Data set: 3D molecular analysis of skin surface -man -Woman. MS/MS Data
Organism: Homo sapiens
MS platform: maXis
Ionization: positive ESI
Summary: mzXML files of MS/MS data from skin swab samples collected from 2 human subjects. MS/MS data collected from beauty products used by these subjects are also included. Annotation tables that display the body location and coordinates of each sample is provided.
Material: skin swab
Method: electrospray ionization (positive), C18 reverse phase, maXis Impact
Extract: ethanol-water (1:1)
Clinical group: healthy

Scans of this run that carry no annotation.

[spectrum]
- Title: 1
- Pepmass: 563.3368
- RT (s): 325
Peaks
121.968, 18
163.071, 20
194.073, 21
233.118, 19
335.216, 18
348.037, 19
367.163, 21
367.193, 22
375.971, 18
399.650, 23
439.245, 28
461.174, 20
486.223, 17
489.300, 18
504.124, 18
506.262, 22
549.359, 20
556.290, 18
560.354, 18
561.270, 26
561.342, 36
563.344, 100

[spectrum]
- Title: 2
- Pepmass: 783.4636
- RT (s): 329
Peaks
117.066, 21
145.067, 21
163.112, 23
205.120, 21
235.088, 23
240.067, 21
291.166, 20
301.091, 25
357.209, 28
378.922, 26
388.179, 22
537.201, 21
570.187, 22
591.348, 25
639.364, 20
692.074, 22
747.240, 20
779.785, 30
780.465, 29
780.719, 22
781.395, 27
783.465, 100

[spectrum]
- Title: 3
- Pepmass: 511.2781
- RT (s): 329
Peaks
105.068, 19
153.100, 22
157.101, 22
171.140, 23
244.127, 18
261.193, 18
285.196, 20
362.214, 18
393.689, 20
407.733, 17
425.907, 25
465.222, 18
488.327, 21
494.332, 18
495.244, 17
500.785, 20
503.968, 20
508.388, 19
508.801, 32
509.308, 50
509.393, 18
511.280, 100

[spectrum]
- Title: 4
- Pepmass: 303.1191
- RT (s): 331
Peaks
109.103, 48
179.104, 28
232.107, 27
258.149, 37
262.153, 27
284.998, 38
301.178, 31
303.119, 100

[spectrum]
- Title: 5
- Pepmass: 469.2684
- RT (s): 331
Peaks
147.119, 36
157.101, 37
183.121, 42
193.131, 38
221.139, 35
246.087, 32
274.172, 35
283.176, 37
297.703, 43
310.180, 49
320.076, 39
363.670, 44
371.202, 45
382.693, 67
421.250, 42
425.193, 38
437.287, 31
443.510, 31
466.249, 46
466.859, 33
467.258, 78
469.267, 100

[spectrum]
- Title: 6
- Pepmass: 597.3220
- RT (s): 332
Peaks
121.099, 8
135.080, 10
159.110, 8
171.142, 8
175.141, 10
193.131, 9
211.144, 8
265.155, 9
306.179, 7
331.344, 8
388.234, 7
397.203, 8
407.242, 8
414.229, 8
445.209, 8
526.789, 11
562.802, 9
563.307, 8
582.904, 8
583.302, 14
595.346, 21
597.324, 100

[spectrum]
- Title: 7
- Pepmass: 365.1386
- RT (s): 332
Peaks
114.028, 15
122.966, 15
124.980, 18
155.057, 15
185.139, 17
189.125, 14
197.154, 14
211.106, 14
251.174, 19
300.108, 16
301.098, 16
307.150, 21
318.124, 16
319.194, 16
323.185, 19
327.229, 16
327.385, 14
341.798, 14
345.258, 14
350.209, 19
363.173, 17
365.137, 100

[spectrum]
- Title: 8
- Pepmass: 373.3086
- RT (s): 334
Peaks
148.935, 17
169.104, 17
171.103, 20
182.032, 17
201.092, 17
207.848, 19
231.107, 20
254.246, 99
256.138, 15
259.125, 27
260.161, 23
261.111, 40
274.119, 28
277.149, 24
290.877, 17
301.171, 22
327.280, 20
350.119, 16
353.228, 12
353.266, 15
370.385, 12
373.304, 100

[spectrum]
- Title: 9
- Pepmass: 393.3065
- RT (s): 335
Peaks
93.066, 15
100.989, 16
110.071, 14
149.027, 16
155.106, 20
199.118, 19
211.974, 14
213.935, 16
251.165, 15
259.058, 16
260.174, 15
281.210, 14
290.237, 14
335.293, 14
339.080, 17
349.319, 14
355.296, 18
374.240, 19
377.188, 14
391.305, 16
391.441, 17
393.308, 100

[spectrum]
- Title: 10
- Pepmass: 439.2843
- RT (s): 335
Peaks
121.038, 27
146.065, 26
151.087, 31
180.101, 26
227.113, 25
251.181, 25
263.026, 25
267.155, 25
294.879, 25
305.159, 35
333.208, 33
342.136, 25
374.198, 23
392.162, 36
395.270, 26
415.116, 25
421.229, 27
421.887, 24
423.237, 24
437.201, 100
437.253, 61
437.311, 27

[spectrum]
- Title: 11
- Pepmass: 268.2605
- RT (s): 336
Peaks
97.103, 12
124.090, 10
125.040, 11
125.091, 7
126.097, 9
131.081, 8
141.072, 10
150.139, 8
155.104, 7
200.767, 8
211.207, 6
227.803, 10
239.281, 9
244.774, 5
249.144, 11
250.141, 9
251.209, 10
251.231, 7
266.144, 8
268.263, 100

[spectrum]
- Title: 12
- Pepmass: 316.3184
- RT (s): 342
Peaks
91.050, 5
105.029, 11
134.092, 10
169.120, 6
172.138, 10
213.042, 9
233.063, 12
233.225, 17
235.250, 13
238.992, 10
243.124, 13
243.208, 12
247.247, 10
250.185, 13
252.966, 9
261.145, 15
269.271, 10
274.146, 8
280.256, 13
301.288, 7
314.324, 22
316.321, 100

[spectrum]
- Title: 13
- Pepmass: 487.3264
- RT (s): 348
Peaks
121.104, 28
173.134, 30
189.125, 26
189.961, 28
234.158, 26
267.171, 26
270.202, 27
275.208, 26
276.189, 29
301.236, 31
303.112, 32
313.142, 32
322.145, 36
365.281, 26
415.262, 26
467.126, 27
467.311, 38
470.323, 29
471.355, 30
485.265, 29
485.294, 27
487.319, 100

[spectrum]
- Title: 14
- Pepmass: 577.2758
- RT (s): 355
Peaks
109.063, 19
127.139, 17
192.904, 23
221.977, 17
233.112, 17
238.183, 16
239.186, 18
249.109, 21
253.067, 19
311.124, 100
337.104, 43
338.108, 19
367.227, 19
370.231, 19
377.188, 16
425.299, 16
463.330, 20
528.256, 23
542.398, 16
575.282, 18
575.299, 17
575.335, 22

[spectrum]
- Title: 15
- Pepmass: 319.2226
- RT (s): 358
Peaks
107.085, 17
111.112, 11
166.980, 24
205.219, 12
211.170, 18
224.275, 21
231.940, 12
253.074, 17
266.144, 21
277.222, 17
283.735, 3
286.161, 24
299.164, 15
300.090, 9
301.167, 17
315.202, 11
316.320, 15
317.173, 10
317.202, 19
317.325, 20
319.223, 100

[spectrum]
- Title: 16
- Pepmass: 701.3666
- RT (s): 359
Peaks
95.879, 38
111.076, 44
133.087, 37
137.147, 40
185.141, 38
199.159, 40
199.175, 37
229.199, 41
233.164, 39
283.132, 37
305.170, 42
327.162, 48
343.028, 37
509.308, 43
530.748, 38
570.296, 44
631.356, 45
664.390, 45
667.400, 49
698.413, 38
699.343, 65
701.376, 100

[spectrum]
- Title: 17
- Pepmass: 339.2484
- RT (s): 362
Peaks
92.040, 9
105.062, 10
135.055, 9
148.117, 7
164.082, 8
183.103, 15
185.028, 10
190.853, 8
197.772, 7
241.009, 8
255.858, 10
282.911, 8
290.809, 8
291.686, 11
297.188, 7
299.166, 8
318.177, 10
321.259, 8
336.275, 7
336.932, 10
337.104, 100
337.240, 17

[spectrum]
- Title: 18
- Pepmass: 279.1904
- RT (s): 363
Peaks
105.064, 23
122.137, 37
143.034, 52
147.085, 22
149.100, 30
149.132, 23
153.051, 23
153.095, 28
181.120, 14
187.974, 8
203.248, 33
219.157, 31
223.123, 30
240.098, 15
259.206, 5
277.136, 23
277.174, 19
277.180, 27
279.192, 100

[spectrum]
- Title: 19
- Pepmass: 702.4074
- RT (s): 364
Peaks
127.049, 11
199.171, 10
213.973, 9
226.963, 10
329.217, 9
337.107, 10
348.253, 9
375.212, 10
386.242, 9
399.162, 9
419.365, 10
627.403, 10
636.362, 14
656.687, 9
683.387, 11
687.395, 12
691.914, 9
699.380, 23
699.421, 9
699.923, 14
700.410, 17
702.406, 100

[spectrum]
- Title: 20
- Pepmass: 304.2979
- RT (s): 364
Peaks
106.080, 10
167.114, 14
173.098, 8
198.139, 7
205.131, 8
212.239, 27
213.234, 12
215.878, 3
227.182, 9
229.106, 10
234.768, 9
244.809, 11
254.018, 4
256.779, 10
265.177, 9
265.764, 8
275.162, 8
284.289, 10
299.157, 2
304.299, 100

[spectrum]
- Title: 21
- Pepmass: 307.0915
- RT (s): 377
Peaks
134.094, 85
163.074, 100
205.108, 83
211.204, 92
219.210, 87
249.021, 66
249.156, 74
261.225, 79
270.889, 43
271.171, 64
288.198, 57
290.253, 53
291.195, 59
305.148, 83
305.212, 57

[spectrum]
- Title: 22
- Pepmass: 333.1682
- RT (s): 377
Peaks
119.084, 26
148.937, 19
149.058, 22
180.144, 12
184.114, 24
206.908, 21
248.221, 16
250.752, 12
253.211, 100
254.212, 19
257.159, 11
279.231, 12
313.177, 19
313.268, 18
331.158, 22
331.189, 21

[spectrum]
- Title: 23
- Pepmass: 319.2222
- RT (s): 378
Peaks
107.071, 39
149.083, 28
150.066, 20
196.054, 35
284.238, 29
301.208, 38
302.208, 14
317.162, 40
317.208, 33
319.222, 100

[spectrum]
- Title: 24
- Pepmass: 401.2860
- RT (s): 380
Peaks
97.027, 15
109.030, 19
127.038, 18
133.100, 19
135.115, 16
147.118, 20
224.138, 15
239.245, 34
253.213, 19
267.161, 17
270.143, 15
273.102, 22
275.191, 16
283.276, 20
284.268, 17
315.163, 20
357.178, 17
366.213, 22
373.755, 19
383.283, 31
398.287, 16
401.291, 100

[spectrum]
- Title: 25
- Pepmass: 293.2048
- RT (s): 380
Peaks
149.100, 41
163.114, 31
167.101, 27
170.861, 10
192.106, 14
200.829, 15
206.153, 27
233.148, 35
237.140, 19
255.973, 43
264.151, 38
266.712, 19
273.161, 27
275.174, 31
275.184, 28
275.231, 44
291.067, 30
291.135, 24
291.190, 26
293.209, 100

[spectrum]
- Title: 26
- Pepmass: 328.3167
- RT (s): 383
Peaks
95.088, 38
102.058, 43
153.031, 23
173.137, 23
199.040, 41
201.030, 27
209.061, 27
243.090, 27
257.184, 27
266.846, 29
280.329, 33
281.283, 27
282.199, 27
285.280, 27
291.227, 31
294.254, 21
296.012, 27
303.070, 25
310.311, 100
311.316, 46
313.185, 27
326.208, 48

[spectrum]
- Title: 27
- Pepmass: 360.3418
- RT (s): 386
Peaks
98.106, 62
105.033, 96
163.082, 80
168.155, 73
175.805, 11
189.155, 56
244.840, 58
249.216, 76
312.740, 84
318.734, 65
319.232, 60
322.963, 84
324.320, 62
342.202, 100
342.323, 80
343.337, 62
357.995, 51

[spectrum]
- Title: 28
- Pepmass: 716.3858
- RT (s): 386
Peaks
121.103, 32
185.098, 34
187.123, 32
280.036, 48
289.209, 37
371.239, 34
402.344, 32
425.652, 39
435.253, 33
560.245, 32
561.376, 36
564.289, 39
571.303, 31
613.880, 36
680.411, 32
695.428, 38
713.448, 100
713.899, 32
714.396, 88
714.413, 69
714.439, 55
716.382, 40

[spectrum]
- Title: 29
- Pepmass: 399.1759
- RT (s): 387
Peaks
146.853, 5
175.879, 7
177.127, 6
185.851, 5
189.201, 6
199.171, 7
208.017, 6
239.240, 11
269.107, 6
278.951, 4
283.262, 100
284.282, 4
300.069, 5
335.260, 5
343.234, 4
357.142, 7
360.673, 5
373.963, 5
390.036, 5
397.256, 5
397.302, 5
399.176, 69

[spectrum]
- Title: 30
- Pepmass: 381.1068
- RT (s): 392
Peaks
155.863, 20
163.084, 17
167.068, 23
263.075, 19
281.190, 20
283.859, 9
310.043, 31
310.120, 6
379.154, 21
379.247, 23
379.274, 24
379.363, 9
381.106, 100

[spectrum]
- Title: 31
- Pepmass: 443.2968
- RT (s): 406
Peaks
118.130, 16
135.041, 20
161.082, 20
203.081, 19
211.062, 18
211.221, 18
247.090, 18
283.252, 24
283.279, 20
284.262, 17
285.215, 19
315.103, 17
333.095, 20
345.268, 18
411.163, 18
440.380, 19
440.414, 61
441.186, 24
441.262, 100
441.399, 24
441.763, 43
443.303, 29

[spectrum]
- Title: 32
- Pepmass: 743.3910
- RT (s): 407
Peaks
125.099, 39
145.100, 44
171.113, 33
190.952, 34
196.130, 43
243.167, 38
309.279, 36
379.158, 44
385.275, 34
388.253, 37
421.249, 37
445.230, 35
483.367, 100
484.370, 73
539.347, 47
547.425, 37
553.336, 45
711.396, 35
727.470, 35
739.431, 56
741.467, 61
743.396, 37

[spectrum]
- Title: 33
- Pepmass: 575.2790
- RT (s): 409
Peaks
105.033, 25
177.114, 31
213.224, 27
221.139, 23
258.243, 23
276.781, 28
310.197, 23
327.207, 37
335.173, 25
349.170, 25
357.781, 24
407.270, 24
414.115, 23
471.328, 30
495.385, 92
496.386, 25
537.362, 25
559.416, 22
571.818, 25
573.321, 25
573.391, 62
575.286, 100

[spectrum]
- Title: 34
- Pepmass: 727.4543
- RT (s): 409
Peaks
147.116, 15
199.098, 14
221.150, 13
227.125, 14
287.142, 13
310.201, 14
329.152, 13
386.718, 14
431.227, 15
463.189, 16
479.241, 15
523.346, 21
536.329, 16
563.245, 13
641.342, 33
663.337, 27
686.425, 14
706.933, 14
718.416, 13
724.445, 13
724.724, 15
727.454, 100

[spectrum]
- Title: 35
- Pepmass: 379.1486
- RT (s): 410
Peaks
138.910, 5
160.174, 8
161.815, 8
225.269, 9
235.204, 8
263.798, 9
282.275, 6
288.898, 4
307.186, 5
319.222, 5
320.040, 5
321.213, 7
337.133, 7
364.300, 4
374.417, 5
376.732, 7
377.155, 9
377.188, 5
377.224, 13
377.255, 7
377.335, 7
379.149, 100

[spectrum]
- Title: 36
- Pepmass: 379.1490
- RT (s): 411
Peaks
154.015, 11
159.947, 6
179.813, 10
185.938, 10
193.081, 8
209.046, 9
212.128, 15
227.200, 14
244.918, 8
285.340, 12
303.860, 9
341.205, 6
356.171, 9
358.711, 11
360.322, 6
363.325, 12
371.957, 9
373.094, 4
375.281, 9
377.236, 25
377.312, 9
379.154, 100

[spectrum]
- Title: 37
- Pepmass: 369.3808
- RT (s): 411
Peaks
109.100, 6
123.043, 7
135.052, 6
169.104, 7
210.104, 6
281.093, 7
311.302, 5
313.064, 8
321.166, 8
324.325, 31
325.326, 13
334.161, 5
343.208, 8
348.182, 6
352.324, 5
353.015, 5
353.184, 5
357.201, 7
367.134, 7
367.163, 6
367.273, 7
369.383, 100

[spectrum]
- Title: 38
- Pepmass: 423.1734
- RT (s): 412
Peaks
211.106, 19
235.079, 15
239.146, 15
252.131, 16
263.243, 13
267.161, 17
329.741, 13
335.170, 15
340.195, 16
351.734, 14
365.156, 28
367.086, 13
370.216, 15
380.139, 17
387.297, 13
405.266, 13
420.286, 26
421.201, 14
421.239, 17
421.281, 41
421.310, 19
423.174, 100

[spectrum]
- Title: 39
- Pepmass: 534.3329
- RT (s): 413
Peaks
194.073, 6
243.155, 6
253.188, 6
282.119, 7
283.836, 8
294.203, 6
298.163, 7
309.287, 6
323.232, 8
376.265, 6
464.797, 7
486.302, 6
497.248, 6
497.302, 6
497.834, 6
519.928, 6
526.292, 6
531.253, 7
531.861, 11
532.370, 16
532.818, 7
534.337, 100

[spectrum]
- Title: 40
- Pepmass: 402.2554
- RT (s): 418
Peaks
111.009, 6
173.978, 5
179.125, 5
185.071, 5
213.077, 4
243.145, 5
249.156, 5
269.139, 5
269.208, 5
273.200, 5
295.190, 5
302.931, 5
304.079, 4
307.177, 5
361.226, 8
364.349, 6
381.222, 5
391.771, 11
399.299, 6
400.312, 11
400.375, 6
402.255, 100

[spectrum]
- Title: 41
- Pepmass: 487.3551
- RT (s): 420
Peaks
114.075, 5
119.066, 4
169.052, 5
177.111, 6
201.190, 5
216.926, 4
220.928, 4
236.041, 5
236.990, 4
239.198, 4
271.217, 6
285.195, 7
325.191, 4
337.202, 5
356.821, 5
377.876, 4
454.271, 4
459.764, 4
460.447, 4
462.170, 5
485.323, 7
487.360, 100

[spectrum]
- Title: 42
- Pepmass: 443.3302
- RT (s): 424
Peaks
141.128, 4
197.892, 3
235.134, 3
237.109, 3
247.093, 4
262.149, 4
265.248, 4
278.918, 3
293.732, 3
311.302, 3
324.248, 4
327.208, 3
355.311, 4
370.699, 4
383.163, 5
383.203, 3
395.329, 3
396.362, 3
417.256, 4
420.212, 4
441.416, 4
443.334, 100

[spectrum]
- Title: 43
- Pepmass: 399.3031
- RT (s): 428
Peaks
97.064, 5
136.907, 3
161.209, 4
173.064, 3
183.132, 5
212.009, 3
254.218, 3
261.171, 4
281.246, 4
289.169, 3
311.295, 16
312.296, 4
313.308, 5
321.720, 4
329.250, 4
364.654, 3
379.348, 3
383.293, 4
390.713, 3
396.672, 4
397.231, 3
399.307, 100

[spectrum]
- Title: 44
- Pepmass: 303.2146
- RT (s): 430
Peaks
89.025, 14
145.086, 100
146.093, 16
147.090, 14
159.143, 9
164.051, 2
167.820, 8
189.086, 11
201.149, 13
201.185, 13
211.109, 19
224.132, 18
283.278, 16
300.294, 15
301.299, 18

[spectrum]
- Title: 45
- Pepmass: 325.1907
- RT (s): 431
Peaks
124.958, 90
148.986, 70
150.897, 61
205.128, 56
214.011, 75
229.169, 63
233.191, 59
244.227, 53
244.756, 56
248.250, 98
256.952, 56
259.241, 68
267.269, 54
269.135, 85
270.130, 54
276.004, 59
277.160, 100
282.276, 73
285.271, 86
285.973, 59
318.330, 85
323.249, 58

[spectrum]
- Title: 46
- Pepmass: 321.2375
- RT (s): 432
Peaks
145.083, 68
148.937, 55
167.022, 46
205.114, 46
211.176, 45
264.792, 68
276.203, 38
287.233, 45
305.261, 43
321.239, 100

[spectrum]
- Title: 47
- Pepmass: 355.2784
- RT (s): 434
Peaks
93.072, 7
112.056, 5
115.091, 4
131.001, 6
131.092, 10
132.933, 5
211.171, 5
222.117, 5
245.236, 9
273.185, 5
286.795, 6
294.057, 6
298.167, 6
307.246, 4
313.289, 9
314.277, 5
331.310, 5
332.298, 5
337.262, 5
347.366, 6
352.709, 7
355.282, 100

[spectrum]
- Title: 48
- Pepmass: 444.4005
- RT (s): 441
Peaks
95.084, 5
111.116, 7
167.104, 5
172.901, 6
176.038, 6
178.026, 5
194.933, 5
217.126, 8
225.164, 7
263.240, 5
268.239, 6
292.189, 5
311.293, 25
311.338, 7
312.289, 7
313.286, 11
365.065, 5
414.711, 7
426.310, 6
438.749, 5
442.315, 8
444.403, 100

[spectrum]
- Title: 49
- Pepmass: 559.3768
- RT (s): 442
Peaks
97.103, 20
122.922, 14
185.125, 18
245.067, 12
281.290, 11
329.213, 12
341.187, 11
353.363, 14
421.111, 12
427.284, 14
429.068, 12
489.832, 15
495.713, 13
499.776, 12
501.312, 14
515.430, 15
521.317, 17
523.350, 15
525.853, 17
557.149, 13
557.657, 15
559.380, 100

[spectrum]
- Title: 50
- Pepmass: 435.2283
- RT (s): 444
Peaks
146.104, 16
173.139, 11
220.060, 11
225.789, 11
242.141, 16
289.209, 13
340.419, 16
352.436, 13
353.285, 12
367.247, 100
368.245, 30
369.253, 17
378.213, 9
385.259, 10
397.271, 10
397.362, 10
404.287, 16
415.226, 9
432.401, 11
433.240, 11
433.269, 10
433.302, 10

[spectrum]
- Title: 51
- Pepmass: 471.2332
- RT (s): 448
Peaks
109.103, 6
116.155, 5
142.939, 7
149.030, 6
191.106, 7
213.115, 7
260.923, 8
277.206, 5
311.281, 5
318.973, 7
344.733, 7
345.014, 5
348.048, 5
392.288, 5
428.359, 5
453.394, 6
454.216, 5
454.336, 6
461.490, 5
469.304, 6
469.333, 9
471.234, 100

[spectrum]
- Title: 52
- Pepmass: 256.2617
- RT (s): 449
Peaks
107.085, 15
153.139, 12
166.986, 8
188.182, 4
203.140, 12
204.149, 15
215.031, 10
219.119, 7
237.177, 10
254.158, 12
256.262, 100

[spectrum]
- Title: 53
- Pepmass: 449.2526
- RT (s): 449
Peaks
98.063, 11
133.103, 21
226.049, 13
227.140, 17
229.160, 16
237.134, 19
238.036, 19
249.116, 22
289.206, 21
305.201, 14
311.995, 21
318.770, 21
323.221, 23
344.895, 14
353.236, 14
353.266, 11
360.833, 28
369.300, 100
370.302, 33
371.309, 12
382.312, 22
447.312, 19

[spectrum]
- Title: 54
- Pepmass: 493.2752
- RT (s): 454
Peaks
127.072, 20
130.021, 19
204.163, 15
228.940, 15
251.033, 19
293.156, 22
295.225, 21
322.745, 17
323.171, 21
379.313, 16
381.336, 18
387.658, 13
405.084, 15
413.168, 17
413.320, 100
414.326, 40
427.178, 15
453.309, 16
460.806, 26
461.798, 17
473.358, 13
491.340, 14

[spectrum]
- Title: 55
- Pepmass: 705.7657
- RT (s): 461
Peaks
133.090, 12
265.156, 16
276.101, 13
277.097, 16
312.280, 13
346.258, 14
492.349, 13
594.704, 14
661.407, 14
661.750, 13
673.215, 15
676.104, 14
682.088, 15
685.426, 13
690.318, 13
698.047, 14
702.445, 16
702.793, 13
702.899, 17
703.434, 16
703.789, 51
705.768, 100

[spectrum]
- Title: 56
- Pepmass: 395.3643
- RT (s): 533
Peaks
93.068, 10
95.084, 12
109.102, 10
119.079, 13
131.087, 18
135.059, 11
139.144, 13
142.087, 11
145.106, 17
147.121, 12
173.134, 11
180.181, 11
189.160, 12
199.148, 11
201.162, 14
227.181, 12
238.085, 12
241.194, 10
277.142, 13
298.265, 11
331.376, 12
395.368, 100

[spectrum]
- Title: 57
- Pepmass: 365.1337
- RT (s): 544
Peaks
158.962, 10
226.948, 13
228.977, 7
243.084, 6
252.872, 5
262.285, 2
280.207, 7
295.944, 3
299.974, 6
335.667, 3
348.242, 5
355.677, 4
361.674, 4
362.234, 1
362.844, 4
363.114, 2
363.155, 4
363.205, 3
363.243, 6
365.135, 100

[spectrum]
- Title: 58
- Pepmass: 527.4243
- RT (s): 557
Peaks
158.964, 4
215.106, 5
215.127, 5
275.151, 5
343.661, 5
344.244, 4
392.745, 4
421.772, 4
456.526, 4
477.993, 4
484.354, 4
487.715, 5
496.816, 6
512.388, 5
517.003, 6
518.013, 4
524.621, 5
524.834, 6
525.263, 4
525.408, 11
525.583, 4
527.427, 100

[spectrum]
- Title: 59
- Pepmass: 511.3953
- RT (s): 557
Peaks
226.955, 34
264.940, 26
265.193, 24
265.965, 23
297.190, 25
304.940, 23
308.887, 20
309.128, 22
333.190, 20
378.886, 20
416.101, 25
441.308, 41
441.361, 19
461.442, 21
469.398, 22
480.141, 22
507.861, 22
508.411, 23
509.226, 19
509.311, 39
509.850, 27
511.394, 100

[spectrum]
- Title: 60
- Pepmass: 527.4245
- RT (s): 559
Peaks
144.978, 2
226.957, 2
252.868, 2
252.970, 1
281.214, 2
326.946, 2
370.290, 3
422.142, 2
435.292, 2
457.327, 2
458.311, 2
462.513, 2
511.548, 2
523.466, 2
524.349, 4
524.387, 3
524.867, 4
525.292, 2
525.415, 4
525.475, 2
525.822, 2
527.428, 100

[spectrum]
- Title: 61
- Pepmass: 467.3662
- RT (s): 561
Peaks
117.135, 4
135.078, 6
137.098, 10
240.275, 5
265.976, 5
266.999, 6
274.855, 4
279.351, 6
288.257, 7
295.297, 6
308.902, 4
316.767, 4
334.737, 5
411.371, 6
429.379, 9
430.348, 6
430.402, 7
465.197, 5
465.358, 7
465.558, 5
465.721, 4
467.372, 100

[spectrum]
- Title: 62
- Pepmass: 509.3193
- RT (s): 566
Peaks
226.949, 86
227.956, 88
239.962, 48
285.115, 11
299.794, 48
356.344, 34
428.379, 43
434.042, 100
467.306, 75
469.386, 71
474.363, 30
478.298, 84
481.346, 21
504.486, 100
507.337, 59
507.352, 48
507.373, 23
507.389, 48
507.544, 32

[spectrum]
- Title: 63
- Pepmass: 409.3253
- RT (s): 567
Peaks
95.100, 23
153.910, 14
226.949, 27
239.957, 31
254.149, 19
270.979, 17
271.989, 29
304.299, 23
330.906, 21
375.258, 15
386.304, 23
393.298, 18
393.365, 20
407.186, 14
407.346, 14
409.321, 100
